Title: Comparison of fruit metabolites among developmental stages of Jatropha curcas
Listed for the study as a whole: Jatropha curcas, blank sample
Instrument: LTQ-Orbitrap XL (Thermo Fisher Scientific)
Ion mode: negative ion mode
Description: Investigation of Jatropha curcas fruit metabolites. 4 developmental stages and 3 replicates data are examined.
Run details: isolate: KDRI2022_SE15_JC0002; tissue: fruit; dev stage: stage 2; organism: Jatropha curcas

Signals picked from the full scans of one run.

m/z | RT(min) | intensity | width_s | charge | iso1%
288.156 | 13.16 | 1.6e5 | 9 | - | -
959.249 | 13.16 | 1.2e5 | 7 | - | -
479.139 | 13.19 | 2.4e5 | 8 | - | -
211.024 | 13.19 | 1.3e5 | 12 | - | -
945.461 | 13.19 | 1.1e5 | 15 | 1 | 53
394.062 | 13.22 | 6.4e5 | 14 | 1 | 14
350.087 | 13.22 | 4.8e5 | 12 | 1 | 18
507.098 | 13.22 | 4.5e5 | 12 | 1 | 28
325.113 | 13.22 | 4.4e5 | 10 | 1 | 10
699.116 | 13.22 | 4.1e5 | 10 | 1 | 32
421.061 | 13.22 | 3.6e5 | 15 | 1 | 20
682.161 | 13.22 | 2.8e5 | 10 | 1 | 31
465.087 | 13.22 | 2.8e5 | 15 | 1 | 21
175.025 | 13.22 | 2.6e5 | 15 | - | -
995.213 | 13.22 | 2.2e5 | 7 | 1 | 48
1012.248 | 13.22 | 2.1e5 | 10 | 1 | 48
429.033 | 13.22 | 2.1e5 | 15 | - | -
1161.392 | 13.22 | 1.2e5 | 14 | 1 | 61
555.029 | 13.22 | 1.2e5 | 14 | - | -
537.144 | 13.24 | 1.5e5 | 10 | - | -
447.208 | 13.24 | 1.0e5 | 8 | - | -
271.028 | 13.24 | 1.0e5 | 17 | - | -
157.062 | 13.24 | 1.0e5 | 8 | - | -
271.032 | 13.27 | 9.8e4 | 17 | - | -
868.111 | 13.30 | 3.2e5 | 8 | 1 | 29
361.040 | 13.30 | 2.1e5 | 12 | - | -
577.059 | 13.30 | 1.6e5 | 10 | - | -
343.030 | 13.30 | 1.1e5 | 12 | - | -
492.975 | 13.33 | 3.2e5 | 15 | 1 | 15
125.024 | 13.33 | 1.7e5 | 21 | - | -
371.097 | 13.33 | 1.7e5 | 12 | - | -
264.967 | 13.36 | 6.6e5 | 87 | - | -
330.082 | 13.36 | 1.6e5 | 9 | - | -
1049.286 | 13.36 | 1.5e5 | 52 | - | -
528.935 | 13.36 | 1.0e5 | 14 | - | -
344.182 | 13.38 | 2.5e5 | 9 | - | -
1415.372 | 13.38 | 1.0e5 | 12 | - | -
241.002 | 13.41 | 6.3e5 | 15 | 1 | 7
159.066 | 13.41 | 4.1e5 | 10 | - | -
245.984 | 13.41 | 3.7e5 | 14 | 2 | 23
536.037 | 13.41 | 2.6e5 | 14 | - | -
660.149 | 13.41 | 1.6e5 | 14 | 2 | 52
412.026 | 13.41 | 1.5e5 | 15 | - | -
512.961 | 13.41 | 1.3e5 | 14 | - | -
539.124 | 13.44 | 1.4e5 | 10 | - | -
235.118 | 13.44 | 1.2e5 | 10 | - | -
162.953 | 13.47 | 8.4e5 | 82 | - | -
205.071 | 13.47 | 2.5e5 | 10 | - | -
1146.687 | 13.50 | 3.5e5 | 77 | - | -
267.098 | 13.50 | 1.5e5 | 9 | - | -
347.061 | 13.50 | 1.4e5 | 9 | - | -
457.155 | 13.53 | 7.1e5 | 9 | 1 | 17
222.956 | 13.53 | 4.7e5 | 82 | - | -
266.964 | 13.53 | 4.3e5 | 84 | 1 | 10
438.930 | 13.53 | 3.6e5 | 74 | 1 | 21
384.078 | 13.53 | 2.5e5 | 29 | - | -
337.077 | 13.53 | 1.5e5 | 9 | - | -
279.108 | 13.53 | 1.2e5 | 7 | - | -
164.950 | 13.53 | 1.2e5 | 85 | - | -
865.295 | 13.53 | 1.2e5 | 31 | - | -
175.061 | 13.53 | 9.6e4 | 14 | - | -
697.210 | 13.56 | 1.0e6 | 74 | 1 | 35
568.070 | 13.56 | 9.0e5 | 74 | 1 | 24
875.324 | 13.56 | 8.0e5 | 77 | 1 | 35
440.927 | 13.56 | 4.7e5 | 75 | - | -
528.164 | 13.56 | 3.8e5 | 31 | 1 | 24
112.986 | 13.56 | 1.2e5 | 33 | - | -
1459.057 | 13.56 | 1.1e5 | 14 | 3 | 159
207.059 | 13.59 | 9.2e5 | 75 | - | -
303.071 | 13.59 | 4.7e5 | 10 | 1 | 9
1145.684 | 13.59 | 4.5e5 | 79 | - | -
442.924 | 13.59 | 2.4e5 | 75 | - | -
304.112 | 13.59 | 1.7e5 | 53 | - | -
1448.787 | 13.59 | 1.6e5 | 57 | - | -
401.021 | 13.59 | 1.5e5 | 57 | - | -
1147.690 | 13.59 | 1.4e5 | 55 | 1 | 36
962.496 | 13.59 | 1.4e5 | 31 | - | -
204.033 | 13.59 | 1.4e5 | 10 | - | -
1319.647 | 13.59 | 1.4e5 | 33 | 1 | 105
344.098 | 13.62 | 5.3e5 | 12 | 1 | 11
113.024 | 13.62 | 4.3e5 | 61 | - | -
504.117 | 13.62 | 2.6e5 | 10 | - | -
399.024 | 13.62 | 2.3e5 | 57 | - | -
242.066 | 13.62 | 2.0e5 | 10 | - | -
215.032 | 13.62 | 1.8e5 | 53 | - | -
368.098 | 13.62 | 1.5e5 | 10 | - | -
317.051 | 13.62 | 9.7e4 | 12 | - | -
417.198 | 13.65 | 2.1e5 | 9 | - | -
379.033 | 13.65 | 1.0e5 | 12 | - | -
293.087 | 13.70 | 2.0e5 | 10 | - | -
330.082 | 13.73 | 2.4e5 | 8 | 1 | 21
173.045 | 13.73 | 2.0e5 | 20 | - | -
625.160 | 13.73 | 1.7e5 | 8 | - | -
1005.103 | 13.73 | 1.7e5 | 14 | - | -
331.057 | 13.73 | 1.3e5 | 10 | - | -
241.035 | 13.73 | 1.2e5 | 13 | - | -
377.072 | 13.76 | 1.0e6 | 12 | 1 | 13
142.051 | 13.76 | 8.4e5 | 10 | 1 | 7
474.124 | 13.76 | 6.3e5 | 8 | 1 | 20
465.124 | 13.76 | 4.6e5 | 10 | 1 | 18
505.118 | 13.76 | 3.1e5 | 10 | 1 | 24
797.197 | 13.76 | 1.7e5 | 8 | - | -
211.024 | 13.76 | 1.6e5 | 12 | - | -
429.033 | 13.76 | 1.4e5 | 12 | - | -
331.059 | 13.76 | 1.4e5 | 17 | - | -
555.029 | 13.76 | 1.4e5 | 10 | - | -
331.054 | 13.76 | 1.2e5 | 8 | - | -
445.059 | 13.76 | 1.2e5 | 12 | - | -
331.076 | 13.76 | 1.1e5 | 7 | - | -
225.057 | 13.76 | 1.0e5 | 27 | - | -
394.062 | 13.79 | 6.6e5 | 13 | 1 | 13
699.116 | 13.79 | 4.1e5 | 8 | 1 | 34
421.061 | 13.79 | 3.6e5 | 12 | - | -
445.193 | 13.79 | 3.5e5 | 10 | 1 | 21
465.087 | 13.79 | 2.9e5 | 12 | - | -
215.140 | 13.79 | 2.4e5 | 8 | - | -
1012.248 | 13.79 | 1.7e5 | 10 | 1 | 69
777.267 | 13.79 | 1.7e5 | 7 | - | -
547.213 | 13.79 | 1.6e5 | 7 | - | -
703.171 | 13.79 | 1.6e5 | 10 | 1 | 29
733.181 | 13.79 | 1.4e5 | 8 | - | -
1161.392 | 13.79 | 1.4e5 | 12 | 1 | 45
945.461 | 13.79 | 1.2e5 | 10 | 1 | 44
995.213 | 13.79 | 1.0e5 | 7 | - | -
401.108 | 13.82 | 3.6e5 | 12 | 1 | 22
371.098 | 13.82 | 2.7e5 | 12 | 1 | 21
636.176 | 13.82 | 1.7e5 | 7 | - | -
861.169 | 13.82 | 1.6e5 | 7 | - | -
271.030 | 13.82 | 1.0e5 | 7 | - | -
842.227 | 13.84 | 9.2e5 | 8 | 1 | 41
529.095 | 13.84 | 6.1e5 | 8 | 1 | 22
987.244 | 13.84 | 4.9e5 | 7 | 1 | 44
713.087 | 13.84 | 4.6e5 | 10 | 1 | 33
347.098 | 13.87 | 2.1e5 | 8 | - | -
851.077 | 13.87 | 1.7e5 | 47 | - | -
556.114 | 13.87 | 1.3e5 | 8 | - | -
583.113 | 13.87 | 1.1e5 | 7 | - | -
495.100 | 13.90 | 1.5e5 | 12 | 2 | 32
221.962 | 13.93 | 2.4e5 | 84 | - | -
1179.430 | 13.93 | 1.9e5 | 77 | - | -
572.064 | 13.93 | 1.1e5 | 22 | - | -
431.213 | 13.96 | 7.6e5 | 7 | 1 | 16
659.393 | 13.96 | 5.4e5 | 77 | 1 | 34
479.139 | 13.96 | 3.6e5 | 9 | - | -
453.124 | 13.96 | 2.0e5 | 19 | 1 | 25
350.097 | 13.96 | 2.0e5 | 75 | - | -
346.161 | 13.96 | 1.6e5 | 10 | - | -
1449.790 | 13.96 | 1.5e5 | 15 | - | -
499.129 | 13.96 | 1.1e5 | 7 | - | -
462.160 | 13.99 | 1.4e5 | 7 | - | -
833.067 | 13.99 | 1.3e5 | 41 | 1 | 46
991.087 | 13.99 | 1.1e5 | 51 | 1 | 69
311.134 | 14.02 | 1.0e5 | 9 | - | -
323.134 | 14.04 | 7.2e5 | 9 | 1 | 12
566.122 | 14.04 | 1.7e5 | 9 | - | -
295.093 | 14.04 | 1.5e5 | 9 | - | -
567.192 | 14.07 | 5.8e5 | 7 | - | -
279.027 | 14.07 | 4.8e5 | 12 | 1 | 8
575.124 | 14.07 | 2.2e5 | 12 | 1 | 24
306.046 | 14.07 | 2.2e5 | 10 | - | -
737.176 | 14.07 | 1.5e5 | 12 | 1 | 42
539.150 | 14.07 | 1.4e5 | 5 | - | -
463.019 | 14.10 | 8.1e5 | 12 | 1 | 22
423.113 | 14.10 | 5.0e5 | 12 | 1 | 19
857.445 | 14.10 | 2.1e5 | 13 | 1 | 54
333.046 | 14.10 | 1.6e5 | 10 | - | -
1344.740 | 14.10 | 1.5e5 | 7 | - | -
1343.737 | 14.10 | 1.1e5 | 10 | - | -
692.175 | 14.13 | 9.2e5 | 12 | 1 | 34
289.056 | 14.13 | 8.9e5 | 10 | 1 | 8
111.045 | 14.13 | 5.5e5 | 10 | - | -
1073.376 | 14.13 | 3.7e5 | 12 | 1 | 52
509.090 | 14.13 | 2.5e5 | 12 | 1 | 22
155.035 | 14.13 | 2.0e5 | 10 | - | -
525.064 | 14.13 | 1.8e5 | 10 | - | -
341.018 | 14.13 | 1.7e5 | 10 | - | -
406.062 | 14.13 | 1.2e5 | 12 | - | -
389.072 | 14.16 | 4.2e5 | 10 | 1 | 17
563.035 | 14.16 | 4.0e5 | 12 | 1 | 26
931.197 | 14.16 | 3.1e5 | 7 | - | -
379.043 | 14.16 | 2.9e5 | 12 | - | -
243.054 | 14.16 | 2.4e5 | 10 | - | -
243.046 | 14.16 | 2.1e5 | 8 | - | -
697.182 | 14.16 | 1.5e5 | 12 | - | -
727.134 | 14.16 | 1.5e5 | 10 | 1 | 33
1173.392 | 14.16 | 1.4e5 | 12 | 1 | 49
441.033 | 14.16 | 1.1e5 | 10 | - | -
483.077 | 14.19 | 2.9e5 | 12 | 1 | 24
662.155 | 14.19 | 2.6e5 | 8 | - | -
520.128 | 14.24 | 1.3e5 | 14 | - | -
481.098 | 14.27 | 5.3e5 | 19 | 1 | 23
571.129 | 14.27 | 3.6e5 | 10 | 1 | 32
401.108 | 14.27 | 3.4e5 | 10 | 1 | 20
337.020 | 14.27 | 2.1e5 | 11 | 1 | 22
169.004 | 14.27 | 1.3e5 | 11 | - | -
166.999 | 14.27 | 1.3e5 | 13 | - | -
169.024 | 14.27 | 1.2e5 | 8 | - | -
169.046 | 14.27 | 1.1e5 | 10 | - | -
999.340 | 14.29 | 4.3e5 | 11 | 1 | 46
362.993 | 14.29 | 2.9e5 | 11 | - | -
